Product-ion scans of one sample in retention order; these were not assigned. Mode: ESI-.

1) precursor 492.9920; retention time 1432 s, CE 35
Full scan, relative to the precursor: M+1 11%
• 411.142:100
• 324.999:5
• 242.988:2

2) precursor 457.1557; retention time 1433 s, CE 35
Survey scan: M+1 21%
• 341.196:100
• 413.135:33
• 413.962:26
• 439.354:18
• 274.923:15
• 395.141:13
• 339.057:13
• 294.873:13
• 155.967:12
• 411.091:12
• 156.993:12
• 381.139:8
• 323.379:6
• 339.926:6
• 276.277:5
• 342.336:5
• 306.923:4
• 394.137:4
• 397.146:4
• 369.314:3

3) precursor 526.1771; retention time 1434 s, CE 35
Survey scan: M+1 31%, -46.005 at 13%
• 482.252:100
• 507.959:64
• 410.011:56
• 393.306:40
• 179.010:33
• 428.035:33
• 480.732:26
• 345.271:18
• 316.973:17
• 439.219:16
• 426.198:14
• 497.995:11

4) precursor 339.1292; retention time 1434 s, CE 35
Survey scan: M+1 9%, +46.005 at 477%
• 207.127:100
• 161.062:6
• 293.085:5
• 321.141:3
• 112.953:2

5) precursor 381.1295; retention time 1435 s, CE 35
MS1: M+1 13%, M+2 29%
• 261.152:100
• 363.242:25
• 201.047:12
• 243.126:10
• 199.111:6
• 273.134:5
• 319.324:4
• 337.202:3
• 291.232:3

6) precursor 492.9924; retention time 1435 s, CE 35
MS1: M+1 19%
• 411.210:100
• 475.203:2
• 337.232:2

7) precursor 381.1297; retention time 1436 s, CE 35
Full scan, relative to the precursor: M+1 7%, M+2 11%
• 261.129:100
• 363.233:28
• 243.054:10
• 201.150:9
• 273.128:5
• 319.161:3
• 199.108:3
• 337.219:3
• 291.147:2

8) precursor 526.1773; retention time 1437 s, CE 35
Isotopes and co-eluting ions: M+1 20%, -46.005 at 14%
• 484.147:100
• 430.442:85
• 309.179:73
• 348.032:69
• 239.958:69
• 308.047:50
• 364.030:49
• 485.040:47
• 246.250:46
• 405.203:46
• 331.907:42
• 482.280:40
• 415.912:33
• 391.993:33
• 186.122:30
• 396.264:30
• 390.141:27
• 397.029:25
• 347.097:24
• 509.220:19
• 422.400:18
• 360.936:17
• 383.835:15
• 510.197:15
• 394.098:15
• 428.176:14
• 341.011:12
• 267.006:12
• 440.061:12
• 505.770:11

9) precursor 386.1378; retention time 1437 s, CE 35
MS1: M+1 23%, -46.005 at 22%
• 340.152:100
• 339.172:7
• 135.002:4
• 298.179:2
• 342.227:2

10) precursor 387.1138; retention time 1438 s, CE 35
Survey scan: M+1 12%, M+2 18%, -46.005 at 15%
• 343.098:100
• 345.129:26
• 370.927:20
• 270.814:12
• 226.874:12
• 341.266:12
• 273.012:7
• 345.809:7
• 208.981:4
• 254.107:4
• 207.108:4
• 357.145:3
• 143.016:3
• 281.941:3
• 202.013:3
• 251.034:2
• 207.967:2
• 350.901:2

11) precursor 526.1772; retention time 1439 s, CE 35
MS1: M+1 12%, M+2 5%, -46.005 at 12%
• 484.252:100
• 186.036:28
• 414.370:24
• 395.383:21
• 482.229:19
• 361.204:19
• 427.145:11
• 374.169:9
• 510.468:9
• 385.195:9
• 375.225:6
• 392.221:6
• 467.267:6
• 392.863:5
• 369.334:5
• 407.768:4
• 365.267:4
• 276.079:4
• 346.218:4
• 308.233:4
• 396.407:3
• 309.337:3

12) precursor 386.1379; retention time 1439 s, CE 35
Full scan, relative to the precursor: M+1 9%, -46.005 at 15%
• 340.275:100
• 339.271:13
• 135.086:12
• 250.160:5
• 189.976:4
• 178.071:3
• 298.049:3

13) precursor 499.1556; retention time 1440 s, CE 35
• 453.019:100
• 381.142:91
• 469.656:54
• 217.147:53
• 305.113:52
• 481.133:49
• 318.047:47
• 383.117:40
• 455.128:31
• 401.132:28
• 211.943:18
• 364.971:18
• 259.060:17
• 285.277:15
• 349.973:13
• 293.255:11
• 362.026:11
• 467.232:10
• 274.098:8
• 425.249:8
• 437.379:7
• 411.063:5

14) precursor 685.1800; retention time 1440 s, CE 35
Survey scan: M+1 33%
• 667.287:100
• 625.259:99
• 521.156:38
• 345.060:24
• 342.859:14
• 581.123:11
• 216.880:9
• 303.131:9
• 497.191:7
• 504.199:6
• 321.101:6
• 554.432:5
• 527.325:5
• 556.207:4
• 626.746:4
• 622.058:4
• 553.443:4
• 493.140:4
• 577.466:3
• 567.276:2
• 597.130:2
• 231.253:2
• 666.185:2

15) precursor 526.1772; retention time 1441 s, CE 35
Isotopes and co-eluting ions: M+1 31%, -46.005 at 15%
• 341.187:100
• 484.140:72
• 408.328:71
• 510.232:56
• 245.843:24
• 466.097:24
• 332.076:24
• 396.000:19
• 186.080:17
• 439.925:12
• 438.073:12
• 270.102:12
• 468.198:12
• 427.211:10
• 250.142:8
• 498.106:8
• 467.569:8
• 405.850:8
• 209.074:7
• 270.996:7
• 330.160:6
• 307.904:6
• 409.405:5
• 430.184:5

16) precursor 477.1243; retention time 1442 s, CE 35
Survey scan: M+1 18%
• 459.155:100
• 337.259:40
• 277.143:32
• 417.178:29
• 156.932:20
• 431.049:19
• 347.264:16
• 217.218:15
• 433.097:12
• 385.341:11
• 256.198:10
• 355.159:9
• 283.037:8
• 415.233:8
• 319.312:7
• 155.079:7
• 139.127:6
• 142.878:6
• 207.006:6
• 300.976:6
• 240.836:5
• 401.236:5
• 275.118:4
• 202.928:4
• 287.234:4
• 219.087:4
• 387.159:4
• 151.027:4
• 338.211:4
• 413.062:3
• 268.998:3
• 434.055:3
• 251.205:3
• 290.007:2
• 346.244:2
• 343.106:2

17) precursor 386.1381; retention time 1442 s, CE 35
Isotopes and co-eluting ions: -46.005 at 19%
• 340.204:100
• 134.960:29
• 250.157:19
• 339.395:15
• 190.054:9
• 178.105:4
• 342.048:3
• 297.720:2

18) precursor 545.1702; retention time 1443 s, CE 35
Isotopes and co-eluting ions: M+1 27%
• 369.268:100
• 243.063:62
• 527.441:62
• 485.266:31
• 157.021:17
• 395.145:14
• 535.438:14
• 427.211:12
• 383.067:7
• 207.057:7
• 250.929:6
• 467.302:5
• 502.108:5
• 308.086:5
• 272.032:5
• 365.112:4
• 499.487:4
• 457.370:4
• 398.877:4
• 161.200:3
• 224.927:3
• 481.072:2
• 203.007:2
• 189.206:2

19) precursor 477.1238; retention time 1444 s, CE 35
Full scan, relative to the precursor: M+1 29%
• 337.268:100
• 459.145:46
• 277.057:31
• 216.983:20
• 319.127:16
• 174.924:16
• 431.416:15
• 301.179:14
• 354.299:13
• 385.285:12
• 417.218:12
• 433.023:11
• 193.071:11
• 203.012:9
• 287.068:9
• 343.176:8
• 355.212:8
• 353.320:6
• 180.952:5
• 221.131:5
• 388.852:5
• 393.008:5
• 140.870:4
• 139.152:4
• 199.228:4
• 165.113:4
• 387.101:4
• 200.840:4
• 369.182:4
• 386.252:3
• 345.024:3
• 161.042:3
• 459.946:3
• 447.962:3
• 283.220:3
• 156.014:2

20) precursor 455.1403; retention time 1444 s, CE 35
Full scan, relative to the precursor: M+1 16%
• 339.158:100
• 409.138:18
• 383.168:16
• 437.117:16
• 367.135:15
• 295.046:6
• 419.132:4
• 393.262:4
• 340.199:3
• 272.155:2
• 156.884:2
• 175.013:2
• 392.379:2

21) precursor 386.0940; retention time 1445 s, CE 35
• 340.190:100
• 339.189:33
• 134.950:27
• 250.177:11
• 190.002:7
• 178.065:4

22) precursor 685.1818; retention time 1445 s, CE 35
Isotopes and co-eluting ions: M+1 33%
• 625.284:100
• 667.234:36
• 521.324:17
• 581.156:15
• 345.143:9
• 567.169:6
• 303.200:4
• 320.985:4
• 343.068:4
• 640.207:3
• 479.220:2
• 569.204:2
• 217.090:2

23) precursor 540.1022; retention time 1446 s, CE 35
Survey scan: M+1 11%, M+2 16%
• 470.248:100
• 522.158:83
• 504.250:69
• 452.185:45
• 341.192:30
• 486.029:27
• 411.138:27
• 375.264:21
• 323.099:18
• 383.124:15
• 426.306:13
• 395.170:12
• 439.167:10
• 435.280:9
• 359.105:8
• 442.307:7
• 254.076:7
• 460.245:6
• 324.170:6
• 408.235:5
• 468.276:5
• 272.214:5
• 287.956:5
• 465.213:4
• 456.192:4
• 179.081:4
• 419.242:4
• 392.933:4
• 290.109:4
• 424.135:3
• 326.339:3
• 220.146:3
• 215.054:3
• 197.089:2
• 406.204:2
• 227.164:2

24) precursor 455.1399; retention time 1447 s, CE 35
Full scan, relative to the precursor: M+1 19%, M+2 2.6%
• 339.250:100
• 437.278:17
• 409.187:13
• 411.064:8
• 341.150:5
• 383.219:5
• 390.902:5
• 392.413:4
• 204.115:4
• 323.007:3
• 410.098:3
• 247.026:2
• 300.026:2

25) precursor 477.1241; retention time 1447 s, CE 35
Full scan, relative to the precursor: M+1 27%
• 337.200:100
• 459.231:98
• 277.085:38
• 319.224:34
• 156.993:32
• 412.829:25
• 431.191:24
• 458.434:22
• 417.240:19
• 433.147:18
• 174.911:18
• 216.960:16
• 287.271:13
• 283.157:13
• 396.392:12
• 181.170:12
• 256.196:11
• 427.212:10
• 355.081:9
• 259.257:8
• 178.019:8
• 201.120:7
• 301.352:7
• 194.937:7
• 143.056:7
• 159.105:6
• 385.474:6
• 262.981:6
• 251.012:6
• 161.875:6
• 207.241:6
• 275.156:5
• 361.310:5
• 199.078:5
• 218.899:4
• 192.973:4

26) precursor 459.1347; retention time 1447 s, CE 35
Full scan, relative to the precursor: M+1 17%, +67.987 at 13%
• 413.188:100
• 343.301:55
• 415.081:54
• 441.229:43
• 414.266:36
• 341.846:32
• 440.226:26
• 385.203:19
• 416.261:17
• 329.358:11
• 344.336:11
• 266.038:10
• 335.198:10
• 285.916:9
• 378.744:9
• 226.978:8
• 431.759:7
• 399.363:7
• 269.244:5
• 247.237:5
• 261.048:5
• 203.154:4
• 234.770:4
• 396.972:3
• 197.174:3
• 328.122:3

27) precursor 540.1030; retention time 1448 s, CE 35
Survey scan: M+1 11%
• 470.334:100
• 522.248:71
• 375.283:48
• 504.253:41
• 341.167:27
• 452.338:24
• 254.121:19
• 486.296:17
• 411.141:13
• 323.262:11
• 395.100:10
• 521.629:10
• 383.274:9
• 465.166:5
• 434.196:5
• 324.131:5
• 359.166:5
• 439.197:5
• 453.229:5
• 460.179:5
• 426.181:5
• 468.188:5
• 197.210:5
• 442.219:4
• 395.956:4
• 384.757:4
• 417.219:4
• 233.147:4
• 403.303:3
• 360.201:3
• 408.271:3
• 234.200:3
• 326.261:2
• 187.082:2
• 334.036:2
• 209.944:2

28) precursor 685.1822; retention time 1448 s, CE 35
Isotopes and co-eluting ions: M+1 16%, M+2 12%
• 625.259:100
• 667.142:49
• 521.137:14
• 345.172:6
• 581.290:5
• 303.011:4
• 479.116:3
• 539.116:3
• 363.179:2

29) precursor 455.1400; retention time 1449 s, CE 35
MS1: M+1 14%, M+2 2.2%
• 339.157:100
• 409.001:19
• 411.302:6
• 383.230:6
• 408.050:3
• 333.388:3
• 437.285:3
• 367.238:2

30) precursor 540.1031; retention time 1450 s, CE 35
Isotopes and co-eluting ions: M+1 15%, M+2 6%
• 522.239:100
• 470.301:95
• 504.287:64
• 375.213:39
• 341.250:31
• 452.220:29
• 411.218:28
• 486.212:27
• 383.306:19
• 254.076:16
• 324.010:14
• 426.207:12
• 323.146:10
• 439.229:8
• 442.249:8
• 465.217:7
• 197.076:6
• 460.255:6
• 434.295:6
• 359.341:5
• 435.319:5
• 252.022:5
• 357.187:5
• 394.996:5
• 408.120:4
• 272.242:4
• 233.115:4
• 393.080:4
• 421.278:3
• 362.151:3
• 179.044:3
• 409.329:3
• 406.466:3
• 235.758:3
• 287.110:3
• 453.343:3

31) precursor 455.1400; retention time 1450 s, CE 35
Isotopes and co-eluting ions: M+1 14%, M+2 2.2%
• 341.239:100
• 411.139:3
• 439.183:3
• 340.203:3
• 438.327:2

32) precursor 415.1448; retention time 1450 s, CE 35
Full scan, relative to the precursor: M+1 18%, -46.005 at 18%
• 369.173:100

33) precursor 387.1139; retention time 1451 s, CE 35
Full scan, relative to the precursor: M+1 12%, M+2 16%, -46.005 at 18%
• 343.137:100
• 341.261:16
• 370.999:16
• 118.940:11
• 112.890:8
• 226.828:8
• 345.060:7
• 142.955:6
• 301.193:6
• 277.219:5
• 271.278:5
• 273.182:5
• 214.056:3
• 297.041:3
• 131.058:3
• 271.988:3
• 201.869:3
• 242.041:2
• 167.967:2

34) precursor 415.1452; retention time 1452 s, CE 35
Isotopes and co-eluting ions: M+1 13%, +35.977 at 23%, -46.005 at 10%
• 369.208:100

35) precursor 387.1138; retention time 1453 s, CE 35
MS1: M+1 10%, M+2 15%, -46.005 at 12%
• 343.147:100
• 227.169:14
• 342.369:13
• 341.074:9
• 119.055:7
• 371.299:7
• 112.858:6
• 296.026:6
• 300.953:5
• 254.042:5
• 274.338:4
• 258.945:4
• 257.138:4
• 345.069:3
• 294.041:3
• 171.966:3
• 372.052:3
• 346.313:3
• 309.010:2

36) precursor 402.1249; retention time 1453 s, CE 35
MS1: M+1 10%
• 355.954:100
• 384.163:40
• 357.976:31
• 314.236:25
• 232.156:24
• 279.178:16
• 286.307:13
• 362.212:13
• 285.342:11
• 138.861:10
• 139.946:8
• 340.196:7
• 338.241:7
• 387.406:6
• 305.083:4
• 312.222:4
• 287.189:4
• 268.235:4

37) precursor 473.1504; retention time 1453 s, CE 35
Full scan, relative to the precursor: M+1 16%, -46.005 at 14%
• 427.013:100
• 453.214:37
• 208.108:32
• 201.008:21
• 292.317:19
• 339.043:18
• 369.093:18
• 331.396:18
• 341.219:17
• 411.031:17
• 357.160:17
• 455.006:16
• 429.237:9
• 340.238:8
• 389.275:7
• 413.131:7
• 332.931:6
• 390.981:6
• 458.494:6
• 289.305:5
• 394.996:5
• 229.256:5
• 342.065:4
• 343.354:4
• 268.088:4
• 269.336:3

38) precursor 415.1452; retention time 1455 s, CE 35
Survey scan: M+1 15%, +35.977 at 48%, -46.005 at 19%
• 369.283:100

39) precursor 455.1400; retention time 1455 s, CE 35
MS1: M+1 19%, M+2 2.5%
• 341.275:100
• 439.078:11
• 340.668:9
• 339.330:2

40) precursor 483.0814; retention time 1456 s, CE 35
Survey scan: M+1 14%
• 439.212:100
• 369.210:66
• 413.162:55
• 359.181:25
• 403.204:24
• 465.178:24
• 284.122:14
• 354.181:11
• 197.086:11
• 395.249:8
• 232.967:7
• 447.103:6
• 267.041:5
• 344.044:5
• 438.155:3
• 323.270:3
• 351.223:3
• 214.971:3
• 421.240:3
• 153.116:3
• 240.154:3
• 179.005:3
• 325.315:2

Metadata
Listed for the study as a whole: Petroselinum crispum, blank sample
MS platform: LTQ-FT (Thermo Fisher Scientific)
This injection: tissue: root; organism: Petroselinum crispum; cultivar: Paramount
Data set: LC-MS analysis of parsley
Repository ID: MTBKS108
